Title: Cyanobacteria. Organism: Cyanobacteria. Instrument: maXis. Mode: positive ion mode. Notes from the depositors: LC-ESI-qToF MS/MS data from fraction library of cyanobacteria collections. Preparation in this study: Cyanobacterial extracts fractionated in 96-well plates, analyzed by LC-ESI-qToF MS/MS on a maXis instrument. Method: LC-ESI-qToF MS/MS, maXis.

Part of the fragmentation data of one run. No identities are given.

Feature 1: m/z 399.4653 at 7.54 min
# very strong [>60%]
319.2272
# strong [25-60%]
320.2276, 137.0618, 209.1219, 362.2790, 131.0831, 397.3029, 321.1320, 331.1688, 260.1211, 164.1175, 227.1604, 317.0691, 369.6588, 342.1987, 163.1095, 225.0838, 355.1922, 360.0616, 383.1666, 129.0633, 379.1496

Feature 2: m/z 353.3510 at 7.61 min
# very strong [>60%]
275.1884, 157.0668, 135.0769, 263.1943, 274.1562, 171.0148, 277.0732, 337.2026, 339.1567, 97.1001, 272.8662, 351.1883, 337.0857, 203.1391, 317.2029, 351.1260, 118.0699, 129.0675, 177.0205, 180.9953, 293.2103, 298.1890

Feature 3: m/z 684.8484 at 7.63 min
# very strong [>60%]
446.3488, 474.3730
# strong [25-60%]
475.3805, 236.1501, 343.0114, 235.1339, 323.0914, 618.3663, 226.9456, 288.9290, 373.2339, 134.9657, 208.1065, 249.0432, 319.2170, 337.2466, 106.9498, 363.2465, 599.2967, 333.2257, 663.5380, 245.1152

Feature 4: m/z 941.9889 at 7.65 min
# very strong [>60%]
659.3602, 939.5331
# strong [25-60%]
779.5568, 348.0873, 685.3820, 865.5126, 268.0975, 391.2032, 780.5530, 209.0864, 307.1788, 165.0920, 590.5455, 138.0344, 109.0653, 433.1973, 498.3034, 168.0660, 211.1487, 265.1537, 333.1110, 360.1657

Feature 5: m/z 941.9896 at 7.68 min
# very strong [>60%]
659.3558
# strong [25-60%]
686.3721, 271.1334, 497.3162, 437.1540, 660.3670, 295.0771, 351.1712, 253.0634, 329.1745, 779.5667, 344.2437, 390.1380, 621.3245, 663.3286, 810.3853, 249.0561, 343.0449, 833.5009, 375.1670, 753.3137, 273.1800

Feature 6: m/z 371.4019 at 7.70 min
# very strong [>60%]
205.0831
# strong [25-60%]
310.2191, 369.2327, 355.2259
# medium [5-25%]
236.2309, 333.1443, 278.1607, 369.4320, 192.0688, 311.2277, 231.9958, 351.2047, 230.1476, 233.1277, 279.2170, 133.0975, 119.0818, 127.0992, 131.0964, 175.1484, 199.1466, 245.7884

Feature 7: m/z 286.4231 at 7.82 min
# very strong [>60%]
284.2964, 284.3292, 268.3221
# strong [25-60%]
207.1285, 213.1833, 231.2109, 246.1404, 163.1417, 226.9463, 248.0985, 263.7362, 218.9158, 155.0009, 202.1414, 189.1584, 196.0910, 207.0912, 283.2725, 269.2983

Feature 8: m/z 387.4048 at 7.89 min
# very strong [>60%]
299.1610, 258.1583
# strong [25-60%]
217.1195
# medium [5-25%]
369.2372, 218.1239, 300.1637, 275.1614, 257.1475, 259.1607, 178.0935, 221.1136, 287.1598, 370.2452
# weak [<5%]
269.1469, 290.1496, 181.0819, 385.2339, 271.1681, 201.0875, 273.1445, 299.2108, 298.1528

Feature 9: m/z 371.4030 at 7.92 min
# very strong [>60%]
369.2409
# strong [25-60%]
261.1957, 180.1845, 245.1422, 217.1205, 205.0801, 369.0255, 355.0739, 147.0731, 369.2970, 149.0902, 326.3070
# medium [5-25%]
153.0720, 369.1785, 369.3773

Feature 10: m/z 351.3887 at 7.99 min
# very strong [>60%]
249.1444
# strong [25-60%]
349.1795, 236.1313, 235.1271, 302.2221, 179.1019, 223.1334, 149.0938, 213.1153
# medium [5-25%]
293.1926, 150.0979, 136.0868, 338.3466, 279.2297, 250.1747, 110.1006, 208.1391, 154.1647, 194.1272, 331.8809, 258.2841, 277.1708

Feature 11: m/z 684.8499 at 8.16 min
# very strong [>60%]
236.1477, 474.3821
# strong [25-60%]
446.3467, 447.3457, 144.1048, 428.3309, 456.3665, 475.3791
# medium [5-25%]
226.9529, 211.2070, 199.1458, 158.1535, 343.2293, 231.0663, 199.0279, 201.1248, 231.0996, 349.2137, 429.3302, 599.3511, 158.9629, 149.0931

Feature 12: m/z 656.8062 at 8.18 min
# very strong [>60%]
446.3490, 236.1481
# medium [5-25%]
447.3506, 428.3358, 162.1169, 448.3503, 592.3902, 99.0629, 636.4542, 253.2248, 385.1818, 279.0507, 339.1456, 345.2359, 467.2008, 79.9071, 144.1012, 147.0808, 255.9108, 159.0434, 156.0295, 380.6727

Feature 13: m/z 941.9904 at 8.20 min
# very strong [>60%]
659.3553
# strong [25-60%]
685.3977, 673.8329, 466.9157, 120.0868, 853.5928, 427.2410, 97.0253, 339.2893, 775.1550, 525.7577, 689.5121, 696.4633, 247.1747, 547.3102, 385.1885, 527.1685, 538.2737, 661.3826, 663.3982, 904.3824, 90.9758

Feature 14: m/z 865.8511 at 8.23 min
# very strong [>60%]
583.2512
# strong [25-60%]
371.1580, 584.2666, 609.2621, 143.1112, 261.0094, 469.2235, 863.3766, 239.1275, 513.2540, 377.1598, 687.3928, 183.1105, 594.7159, 708.6314, 826.8081, 862.5034, 451.1973, 226.9426, 542.3166, 783.4546, 365.0534

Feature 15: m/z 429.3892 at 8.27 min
# very strong [>60%]
427.3106, 226.9494, 349.2746, 327.2326, 193.0706, 340.7234, 184.0702, 399.7792, 239.2377
# strong [25-60%]
167.0000, 93.0663, 190.0527, 293.1082, 122.0534, 220.9553, 343.1777, 223.0974, 294.9438, 349.9753, 426.2066, 311.2945, 330.0246

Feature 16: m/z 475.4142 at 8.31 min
# very strong [>60%]
339.1359
# strong [25-60%]
340.1393
# medium [5-25%]
341.1417, 189.0446, 428.2102, 357.1565, 444.2140, 473.1211, 462.1869, 429.2274, 338.1280, 247.9364, 277.1780, 348.7258, 455.3039, 147.1196, 167.0670, 205.0125, 329.0387, 151.1069, 303.0608, 253.1206

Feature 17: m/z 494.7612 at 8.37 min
# very strong [>60%]
445.1845, 446.1788, 288.9214, 247.1315, 407.6834, 226.9528, 264.9305
# strong [25-60%]
429.2175, 241.0380, 283.1810, 492.3475, 381.2047, 447.1975, 207.0545, 214.1115, 221.1093, 469.1296, 184.9519, 151.0798, 191.1377, 338.1678, 385.1817

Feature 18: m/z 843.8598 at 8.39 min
# very strong [>60%]
617.5078, 618.5144
# strong [25-60%]
339.1386, 379.2855, 840.4874, 226.9497, 304.2076, 841.4966, 184.0786, 417.2890, 685.3497, 357.1697, 353.1609, 353.2645, 543.3276
# medium [5-25%]
219.0927, 230.9902, 340.1453, 395.2849, 420.3147, 424.9208, 585.2720

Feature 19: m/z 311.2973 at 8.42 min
# very strong [>60%]
275.1958
# medium [5-25%]
276.1941, 309.1325, 272.1953, 148.9882, 240.1519, 257.1754, 165.1557, 195.0971, 210.9664, 153.0203, 180.0590

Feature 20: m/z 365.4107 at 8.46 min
# very strong [>60%]
263.1599
# medium [5-25%]
264.1657, 222.1569, 347.2555, 149.0932, 110.0297, 193.1201, 251.1608, 348.2538, 262.1513, 279.2296, 179.1020
# weak [<5%]
277.1713, 135.1183, 307.2656, 237.1444, 152.0792, 347.7471, 291.1962, 265.1684, 224.1613, 235.1267

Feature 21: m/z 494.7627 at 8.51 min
# very strong [>60%]
226.9453, 449.2395, 472.3118, 142.9617, 378.1574, 332.1173, 124.9525, 149.0918, 356.1220
# strong [25-60%]
187.0607, 325.2917, 369.2600, 149.0227, 155.0707, 160.1040, 239.0679, 473.2290, 142.9998, 270.3182, 242.2789, 181.0516, 313.2038

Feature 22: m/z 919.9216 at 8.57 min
# very strong [>60%]
169.0973, 790.0266, 108.0518, 735.4207, 195.0672, 460.9045, 872.7097, 305.0907, 313.2743, 538.8301, 809.4687, 135.1186, 167.0670, 359.1063, 651.3503, 466.5307, 264.9795, 314.2685, 679.3273, 471.2878, 504.8603, 609.3602

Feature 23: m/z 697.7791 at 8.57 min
# very strong [>60%]
365.2658, 355.2284
# strong [25-60%]
235.1323
# medium [5-25%]
366.2704, 367.2654, 288.9192, 356.2296, 116.0720, 365.4236, 474.2038, 259.1587, 250.2511, 430.2216, 371.1938, 409.2605, 424.8892, 158.9605, 277.1761, 205.1009, 226.9547, 307.1483, 362.9334

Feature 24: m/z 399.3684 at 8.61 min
# very strong [>60%]
392.2751, 174.0625, 356.1332, 297.0664, 397.3928, 280.2954, 341.7305, 381.3642, 316.1937, 121.0551, 256.2707
# strong [25-60%]
397.2646, 357.1591, 396.3820

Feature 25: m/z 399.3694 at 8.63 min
# very strong [>60%]
193.0906, 156.1380, 178.1183, 208.0350, 397.3068, 397.3744, 397.1775, 244.1036, 331.8237, 291.0847, 396.3832, 207.1033, 299.1657, 333.9112, 334.9010, 339.9965, 352.7878

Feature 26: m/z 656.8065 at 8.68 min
# very strong [>60%]
446.3470
# strong [25-60%]
236.1486, 447.3489, 428.3337
# medium [5-25%]
144.0997, 448.3564, 162.1083, 429.3380, 341.2702, 237.1537
# weak [<5%]
384.3676, 384.3348, 218.1351, 405.1642, 362.9264, 492.7054, 194.0539, 393.1938, 572.1426, 564.7747, 236.9409, 527.9196

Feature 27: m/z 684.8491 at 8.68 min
# very strong [>60%]
446.3474, 236.1486
# strong [25-60%]
474.3748
# medium [5-25%]
447.3478, 428.3442, 457.3735, 475.3807, 429.3395, 530.8361, 476.3854, 251.2465, 362.0872, 682.3431, 144.1057, 287.1361, 456.3633, 234.0431, 237.1536, 341.2009, 396.3013, 107.9669, 239.2407

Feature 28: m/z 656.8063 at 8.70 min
# very strong [>60%]
446.3468
# strong [25-60%]
236.1481, 447.3535
# medium [5-25%]
428.3365, 429.3389, 144.1003, 448.3568, 654.5323, 237.1520
# weak [<5%]
238.1511, 162.1119, 384.3430, 145.1061, 218.1338, 654.3338, 295.1282, 383.0406, 385.3367, 160.0938, 200.1258, 501.7792, 232.0078

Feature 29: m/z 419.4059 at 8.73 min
# very strong [>60%]
233.1149, 396.7692, 356.1484
# strong [25-60%]
179.0677, 259.0401, 171.1424, 377.3298, 289.1799, 149.0276, 128.1491, 318.1713, 349.1792, 391.7474, 220.9498, 308.8978, 355.2289

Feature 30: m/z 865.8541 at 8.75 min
# very strong [>60%]
583.2502, 581.2455, 329.0261, 584.2579, 818.8585, 231.0087
# strong [25-60%]
609.2723, 605.0247, 271.9923, 286.9775, 328.0860, 443.2617, 746.8933, 801.5101, 271.0153, 589.2655, 593.4172, 733.7316, 184.0700, 280.9786, 548.3678, 599.2484
